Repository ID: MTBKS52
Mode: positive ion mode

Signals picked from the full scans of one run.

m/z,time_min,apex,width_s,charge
483.480,16.56,1.6e1,3,-
442.306,16.56,1.2e1,9,-
648.640,16.57,5.9e1,3,-
550.533,16.57,5.4e1,4,-
551.531,16.57,3.3e1,14,-
549.506,16.57,2.9e1,5,-
613.546,16.57,2.6e1,4,-
570.588,16.57,2.2e1,5,-
616.569,16.57,5.9e1,12,-
577.536,16.57,3.9e1,9,-
512.512,16.57,3.1e1,7,-
532.475,16.57,2.3e1,7,-
427.293,16.57,2.3e1,7,-
711.649,16.57,1.7e1,6,-
784.721,16.57,1.2e1,5,-
512.520,16.58,4.5e1,14,-
548.520,16.58,4.5e1,2,-
678.684,16.58,4.1e1,5,-
614.560,16.58,3.9e1,8,-
215.126,16.58,3.4e1,9,-
567.569,16.58,3.4e1,4,-
612.642,16.58,3.2e1,3,-
742.699,16.58,2.2e1,5,-
102.091,16.58,1.7e1,8,-
139.993,16.58,1.3e1,4,-
666.673,16.59,4.6e1,10,-
672.631,16.59,3.2e1,4,-
629.560,16.59,2.9e1,3,-
691.679,16.59,2.9e1,10,-
626.647,16.59,2.4e1,4,-
470.463,16.59,1.4e1,5,-
644.604,16.60,5.7e1,15,-
688.659,16.60,5.3e1,4,-
607.582,16.60,5.2e1,5,-
441.306,16.60,3.8e1,14,-
671.626,16.60,3.4e1,6,-
129.989,16.60,3.4e1,24,-
102.128,16.60,2.9e1,16,-
561.511,16.60,2.6e1,7,-
730.684,16.60,2.2e1,3,-
727.678,16.60,1.8e1,5,-
768.727,16.60,1.6e1,9,-
171.146,16.60,1.1e1,5,-
673.623,16.61,3.5e1,5,-
639.656,16.61,3.3e1,10,-
553.548,16.61,2.9e1,7,-
527.530,16.61,2.5e1,3,-
217.103,16.61,1.9e1,7,-
226.953,16.62,5.9e1,8,-
675.637,16.62,3.8e1,4,-
586.525,16.62,2.7e1,14,-
533.478,16.62,2.2e1,7,-
186.146,16.62,1.6e1,5,-
798.789,16.62,1.3e1,3,-
495.462,16.62,1.2e1,5,-
623.620,16.63,5.5e1,25,-
672.644,16.63,4.9e1,3,-
589.543,16.63,3.8e1,4,-
637.635,16.63,3.7e1,4,-
555.568,16.63,2.4e1,3,-
603.412,16.63,1.5e1,5,-
609.608,16.63,4.6e1,8,-
581.571,16.63,4.1e1,4,-
601.544,16.63,2.9e1,3,-
570.478,16.63,2.0e1,7,-
338.336,16.63,1.8e1,6,-
173.078,16.63,1.3e1,7,-
602.567,16.64,4.9e1,10,-
692.702,16.64,4.1e1,5,1
574.538,16.64,3.7e1,5,-
615.555,16.64,3.4e1,11,-
535.496,16.64,2.9e1,11,-
430.908,16.64,2.9e1,4,-
522.505,16.64,2.1e1,4,-
436.345,16.65,6.3e1,4,-
167.035,16.65,4.3e1,4,-
663.663,16.65,4.1e1,7,-
215.123,16.65,2.9e1,6,-
712.675,16.65,2.6e1,7,-
701.661,16.65,2.2e1,4,-
338.348,16.65,1.9e1,3,-
665.570,16.65,1.9e1,3,-
480.440,16.65,1.7e1,4,-
720.717,16.66,3.7e1,6,-
429.237,16.66,3.0e1,4,-
587.517,16.66,2.6e1,6,-
712.656,16.66,2.5e1,4,-
525.520,16.66,2.3e1,8,-
443.328,16.66,2.2e1,6,-
610.616,16.67,6.2e1,10,-
540.539,16.67,4.7e1,4,-
279.160,16.67,4.3e1,5,-
572.517,16.67,3.3e1,4,-
520.478,16.67,3.0e1,12,-
600.533,16.67,3.0e1,4,-
728.695,16.67,2.6e1,8,-
528.549,16.67,1.8e1,5,-
401.937,16.67,1.6e1,7,-
504.445,16.67,1.3e1,5,-
569.475,16.67,1.2e1,3,-
783.566,16.68,5.7e1,4,-
371.316,16.68,4.4e1,4,-
612.537,16.68,3.8e1,6,-
569.582,16.68,3.3e1,21,-
304.974,16.68,2.8e1,9,-
506.470,16.68,2.3e1,4,-
186.150,16.68,1.3e1,5,-
784.765,16.68,1.2e1,4,-
579.569,16.68,4.1e1,6,-
706.693,16.68,4.0e1,3,-
657.605,16.68,3.3e1,13,-
698.647,16.68,2.7e1,5,-
687.645,16.68,2.7e1,6,-
564.551,16.69,5.9e1,13,-
576.546,16.69,5.6e1,22,-
158.967,16.69,3.8e1,21,-
645.591,16.69,3.8e1,5,-
703.682,16.69,3.0e1,5,-
685.633,16.69,2.8e1,13,-
735.727,16.69,1.9e1,5,-
619.594,16.70,4.9e1,17,-
672.634,16.70,4.3e1,6,-
512.516,16.70,3.3e1,8,1
508.474,16.70,2.6e1,8,-
584.512,16.70,2.0e1,5,-
557.474,16.70,1.7e1,9,-
568.569,16.71,6.3e1,6,-
664.660,16.71,5.2e1,4,-
649.636,16.71,4.7e1,3,-
565.540,16.71,3.3e1,5,-
498.493,16.71,2.8e1,2,-
527.540,16.71,1.5e1,9,-
619.436,16.71,1.3e1,4,-
692.692,16.72,4.3e1,7,-
623.609,16.72,4.1e1,6,-
704.699,16.72,3.7e1,5,-
392.295,16.72,3.6e1,4,-
574.528,16.72,3.3e1,5,-
669.613,16.72,3.1e1,8,-
537.515,16.72,2.8e1,8,-
570.582,16.72,2.6e1,6,-
758.727,16.72,2.6e1,8,-
545.477,16.72,2.0e1,6,-
419.308,16.72,1.4e1,3,-
777.543,16.72,1.3e1,6,-
553.546,16.73,3.5e1,4,-
563.533,16.73,3.4e1,8,-
774.725,16.73,2.2e1,3,-
515.355,16.73,2.1e1,5,-
518.452,16.73,1.8e1,4,-
771.688,16.73,1.5e1,4,-
590.555,16.74,6.1e1,3,-
554.562,16.74,5.4e1,12,-
567.562,16.74,4.4e1,10,-
600.544,16.74,3.6e1,4,-
601.545,16.74,3.3e1,7,-
655.587,16.74,3.1e1,9,-
716.684,16.74,2.7e1,2,-
430.912,16.74,2.1e1,4,-
598.622,16.74,2.1e1,4,-
217.107,16.74,2.0e1,3,-
538.526,16.74,5.1e1,5,-
524.520,16.74,4.9e1,6,-
659.615,16.74,4.0e1,9,-
215.127,16.74,2.8e1,9,-
939.591,16.74,2.7e1,3,-
626.664,16.74,2.5e1,7,-
494.472,16.74,2.3e1,4,-
571.492,16.74,2.1e1,4,-
504.456,16.74,1.3e1,6,-
673.873,16.74,1.2e1,3,-
692.678,16.75,5.2e1,7,-
678.672,16.75,5.1e1,13,-
686.645,16.75,4.4e1,16,-
673.634,16.75,3.0e1,7,-
683.631,16.75,2.7e1,9,-
112.087,16.75,1.6e1,14,-
441.306,16.76,3.4e1,3,-
537.504,16.76,2.9e1,5,-
523.497,16.76,2.8e1,11,-
436.353,16.76,2.1e1,4,-
719.702,16.76,2.0e1,5,-
371.316,16.76,1.6e1,4,-
552.548,16.77,6.2e1,12,-
644.608,16.77,5.5e1,9,-
677.659,16.77,4.3e1,7,-
617.572,16.77,4.0e1,7,-
718.709,16.77,3.8e1,5,-
579.562,16.77,3.8e1,4,-
668.611,16.77,3.3e1,7,-
625.627,16.77,3.1e1,4,-
583.603,16.77,3.0e1,4,-
555.574,16.77,2.2e1,8,-
525.512,16.77,2.2e1,6,-
415.274,16.77,1.9e1,7,-
740.688,16.77,1.8e1,3,-
443.329,16.77,1.8e1,4,-
397.299,16.77,1.4e1,4,-
326.871,16.77,1.3e1,4,-
554.552,16.78,5.8e1,4,-
229.141,16.78,3.7e1,15,-
539.527,16.78,3.4e1,6,-
669.609,16.78,3.4e1,4,-
570.598,16.78,3.0e1,6,-
542.116,16.78,2.7e1,3,-
748.739,16.78,2.7e1,5,-
170.098,16.78,2.1e1,6,-
521.477,16.78,1.9e1,5,-
505.439,16.78,1.6e1,5,-
355.275,16.78,1.2e1,4,-
637.628,16.79,5.1e1,11,-
621.615,16.79,3.9e1,3,-
614.556,16.79,3.9e1,5,-
575.531,16.79,3.4e1,8,-
687.633,16.79,3.3e1,7,-
487.355,16.79,2.6e1,5,-
482.457,16.79,2.5e1,7,-
543.113,16.79,2.2e1,4,-
146.977,16.79,2.1e1,4,-
559.494,16.79,2.0e1,8,-
484.479,16.79,1.9e1,7,-
103.958,16.79,1.7e1,5,-
478.430,16.79,1.4e1,6,-
616.569,16.79,5.3e1,3,-
591.563,16.79,4.5e1,11,-
588.542,16.79,4.5e1,3,-
540.543,16.79,4.1e1,5,-
626.559,16.79,3.5e1,3,-
584.616,16.79,2.4e1,7,-
624.634,16.80,6.2e1,23,-
541.119,16.80,5.4e1,4,-
603.564,16.80,3.9e1,11,-
674.652,16.81,5.0e1,3,-
642.586,16.81,3.9e1,4,-
651.644,16.81,3.8e1,8,-
399.314,16.81,2.5e1,5,-
532.477,16.81,2.4e1,2,-
765.478,16.81,1.9e1,4,-
713.683,16.81,1.8e1,4,-
562.527,16.82,5.0e1,13,-
574.534,16.82,3.9e1,5,-
600.556,16.82,3.4e1,5,-
304.977,16.82,3.3e1,4,-
732.730,16.82,2.9e1,4,-
469.917,16.82,2.1e1,4,-
765.462,16.82,1.6e1,5,-
111.016,16.82,1.6e1,4,-
517.446,16.82,1.4e1,5,-
173.079,16.82,1.4e1,4,-
613.535,16.83,2.8e1,4,-
583.586,16.83,2.4e1,5,-
486.501,16.83,1.3e1,7,-
637.638,16.84,4.8e1,4,-
633.600,16.84,4.2e1,3,-
427.288,16.84,3.9e1,18,-
671.615,16.84,3.7e1,8,-
182.190,16.84,2.6e1,5,-
706.738,16.84,2.3e1,4,-
519.466,16.84,1.9e1,5,-
383.273,16.84,1.4e1,4,-
582.592,16.84,5.9e1,4,-
720.699,16.84,4.1e1,13,-
549.514,16.84,3.1e1,13,-
507.452,16.84,2.3e1,5,-
186.148,16.84,2.3e1,13,-
421.337,16.84,1.3e1,5,-
265.966,16.85,5.4e1,4,-
538.535,16.85,5.1e1,5,-
588.547,16.85,4.9e1,4,-
581.575,16.85,4.8e1,4,-
565.549,16.85,3.8e1,12,-
702.683,16.85,3.6e1,4,-
508.487,16.85,3.4e1,6,1
724.672,16.85,2.8e1,4,-
103.955,16.85,1.7e1,5,-
197.979,16.85,1.4e1,6,-
690.685,16.86,5.1e1,4,-
600.543,16.86,3.5e1,9,-
732.718,16.86,3.0e1,4,-
563.538,16.86,2.9e1,5,-
512.517,16.86,2.8e1,7,-
521.472,16.86,2.3e1,12,-
500.518,16.86,1.9e1,17,-
733.738,16.86,1.6e1,5,-
405.293,16.86,1.5e1,5,-
574.526,16.87,4.2e1,8,-
684.631,16.87,4.1e1,8,-
534.497,16.87,3.6e1,11,-
539.523,16.87,3.4e1,7,-
443.334,16.87,2.6e1,4,-
647.432,16.87,1.9e1,4,-
511.502,16.87,1.5e1,4,-
678.671,16.88,5.8e1,5,-
647.617,16.88,5.3e1,10,-
554.563,16.88,5.1e1,6,1
536.516,16.88,3.9e1,5,-
654.591,16.88,3.7e1,4,-
615.557,16.88,3.6e1,7,-
657.598,16.88,3.3e1,9,-
551.524,16.88,3.3e1,3,-
542.575,16.88,1.8e1,6,-
602.559,16.89,5.3e1,20,-
591.567,16.89,3.9e1,3,-
573.503,16.89,3.8e1,5,-
561.501,16.89,3.5e1,3,-
625.645,16.89,2.8e1,3,-
496.484,16.89,2.7e1,6,1
658.616,16.90,5.8e1,22,-
700.660,16.90,4.4e1,16,-
430.919,16.90,2.8e1,3,-
758.726,16.90,2.6e1,6,-
701.677,16.90,2.3e1,3,-
487.358,16.90,2.1e1,8,-
355.282,16.90,1.5e1,6,-
559.376,16.90,1.4e1,4,-
124.090,16.90,1.3e1,4,-
265.962,16.90,6.2e1,22,-
605.576,16.90,6.1e1,22,-
273.165,16.90,4.3e1,16,-
730.702,16.90,3.0e1,10,-
102.089,16.90,3.0e1,11,-
509.473,16.90,2.0e1,5,-
479.432,16.90,1.3e1,4,-
616.577,16.91,5.8e1,7,-
703.680,16.91,4.1e1,5,-
158.964,16.91,3.9e1,17,-
567.559,16.91,3.9e1,6,-
510.494,16.91,3.9e1,7,-
706.695,16.91,3.5e1,5,-
546.491,16.91,2.8e1,4,-
697.635,16.91,2.8e1,6,-
535.493,16.91,2.3e1,5,-
550.529,16.92,5.4e1,13,-
522.501,16.92,3.1e1,4,-
558.486,16.92,2.8e1,3,-
639.565,16.92,2.5e1,5,-
533.487,16.92,2.3e1,8,-
738.693,16.92,2.2e1,6,-
552.542,16.93,5.7e1,5,-
637.641,16.93,5.2e1,6,-
732.705,16.93,3.8e1,3,-
673.631,16.93,3.8e1,12,-
597.609,16.93,3.1e1,16,-
566.891,16.93,1.8e1,6,-
661.637,16.94,4.8e1,10,-
665.665,16.94,3.8e1,5,-
655.593,16.94,3.5e1,3,-
586.525,16.94,3.5e1,6,-
587.519,16.94,3.5e1,4,-
393.305,16.94,3.5e1,6,-
561.512,16.94,3.4e1,9,-
733.726,16.94,2.4e1,4,-
518.462,16.94,2.1e1,5,-
568.581,16.95,6.3e1,5,-
616.565,16.95,5.6e1,4,-
621.618,16.95,4.9e1,5,-
629.569,16.95,4.4e1,18,-
600.530,16.95,4.2e1,7,-
215.125,16.95,2.7e1,11,-
518.471,16.95,2.4e1,3,-
469.927,16.95,2.0e1,6,-
527.537,16.95,1.9e1,4,-
588.545,16.95,4.8e1,4,-
702.679,16.95,4.0e1,3,-
589.543,16.95,4.0e1,11,-
684.627,16.95,3.6e1,3,-
696.637,16.95,3.4e1,6,-
549.504,16.95,3.0e1,8,-
792.600,16.95,3.0e1,4,-
537.513,16.95,2.8e1,12,-
471.329,16.95,1.9e1,4,-
591.556,16.96,4.5e1,6,-
952.587,16.96,2.1e1,3,-
304.971,16.96,1.9e1,5,-
144.983,16.97,5.7e1,14,-
621.438,16.97,3.4e1,9,-
679.676,16.97,3.2e1,5,-
507.461,16.97,1.3e1,5,-
568.576,16.98,5.2e1,4,-
593.395,16.98,4.1e1,6,-
627.550,16.98,2.8e1,4,-
124.084,16.98,1.3e1,5,-
954.610,16.99,6.3e1,6,-
303.302,16.99,5.6e1,3,-
341.282,16.99,3.6e1,3,-
392.307,16.99,2.5e1,3,-
282.281,16.99,2.5e1,3,-
683.615,16.99,2.0e1,5,-
136.021,16.99,1.4e1,6,-
513.520,16.99,1.4e1,5,-
340.247,17.00,4.4e1,4,-
699.648,17.00,2.5e1,3,-
175.148,17.00,2.4e1,3,-
249.169,17.00,2.3e1,3,-
313.329,17.01,3.9e1,3,-
522.512,17.01,2.7e1,4,-
975.561,17.01,1.8e1,6,-
773.778,17.01,1.4e1,5,-
158.964,17.01,3.5e1,3,-
1066.560,17.01,2.1e1,5,-
